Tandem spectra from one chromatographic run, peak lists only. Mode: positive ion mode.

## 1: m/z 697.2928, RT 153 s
(324.1381 : 100);(368.1220 : 69);(204.0856 : 50);(325.1404 : 24);(173.0922 : 20);(307.1045 : 19);(369.1208 : 15);(209.0882 : 15);(370.1155 : 14);(279.1155 : 13)

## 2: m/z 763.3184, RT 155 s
(204.0863 : 100);(324.1340 : 38);(163.0600 : 27);(704.3436 : 26);(173.0911 : 24);(368.1251 : 24);(366.1416 : 19);(168.0625 : 16);(532.2659 : 16);(186.0733 : 14)

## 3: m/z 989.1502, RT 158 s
(324.1360 : 100);(368.1275 : 51);(325.1382 : 25);(209.0943 : 21);(307.1085 : 17);(204.0830 : 16);(309.1095 : 11);(279.1166 : 11);(174.0580 : 7);(279.0953 : 6)

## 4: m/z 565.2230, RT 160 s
(134.0971 : 100);(197.1262 : 28);(223.1053 : 21);(385.1554 : 17);(135.0958 : 12);(195.1143 : 12);(349.1362 : 11);(305.1470 : 9);(198.1290 : 7);(259.1436 : 6)

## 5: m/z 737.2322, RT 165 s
(324.1365 : 100);(307.1105 : 41);(174.0588 : 17);(368.1248 : 17);(106.0658 : 15);(175.0838 : 12);(208.0602 : 11);(325.1379 : 10);(279.1170 : 10);(326.1345 : 9)

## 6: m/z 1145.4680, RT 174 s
(497.2624 : 100);(498.2587 : 36);(1145.4700 : 27);(821.3618 : 26);(499.2228 : 17);(168.0695 : 17);(233.1446 : 16);(204.0851 : 15);(366.1789 : 10);(701.3416 : 10)

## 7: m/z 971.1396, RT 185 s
(622.0298 : 100);(350.1157 : 92);(106.0654 : 24);(351.1186 : 19);(192.0465 : 19);(174.0542 : 15);(160.0429 : 13);(623.0311 : 11);(333.0862 : 6);(191.0809 : 5)

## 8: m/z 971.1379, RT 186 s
(622.0299 : 100);(350.1160 : 87);(106.0650 : 19);(192.0455 : 16);(160.0425 : 16);(623.0322 : 16);(351.1223 : 12);(174.0551 : 11);(352.1113 : 5);(333.0865 : 5)

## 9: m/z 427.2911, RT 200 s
(184.0720 : 100);(215.1375 : 52);(104.1060 : 13);(125.0011 : 11);(110.0727 : 11);(86.0963 : 10);(185.1605 : 9);(116.0727 : 9);(216.1372 : 8);(187.0305 : 7)

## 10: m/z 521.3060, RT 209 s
(185.1283 : 100);(157.1330 : 49);(169.1322 : 46);(272.1588 : 28);(473.2800 : 20);(157.0986 : 18);(360.1938 : 18);(185.0970 : 18);(177.0520 : 16);(197.1290 : 16)

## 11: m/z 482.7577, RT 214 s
(187.1438 : 100);(215.1376 : 49);(308.2010 : 15);(425.2161 : 14);(116.0718 : 11);(178.0618 : 9);(322.2117 : 8);(130.0890 : 7);(223.1083 : 7);(396.1881 : 7)

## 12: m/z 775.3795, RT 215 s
(214.1167 : 100);(327.2023 : 61);(186.1252 : 57);(420.2075 : 24);(215.1251 : 20);(456.2498 : 20);(218.1490 : 16);(775.3792 : 16);(519.2752 : 16);(160.0418 : 14)

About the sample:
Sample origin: Mus musculus
Instrument: maXis
Preparation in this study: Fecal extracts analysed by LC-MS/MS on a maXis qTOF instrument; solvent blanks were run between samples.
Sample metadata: time: week 1; treatment: antibiotics (ampicillin, vancomycin, neomycin, metronidazole) and bile acid gavage; method: maXis qTOF, LC-MS/MS; material: feces
Data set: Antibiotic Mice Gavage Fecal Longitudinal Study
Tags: Bile Acids, Gavage Mice, Fecal Longitudinal
MassIVE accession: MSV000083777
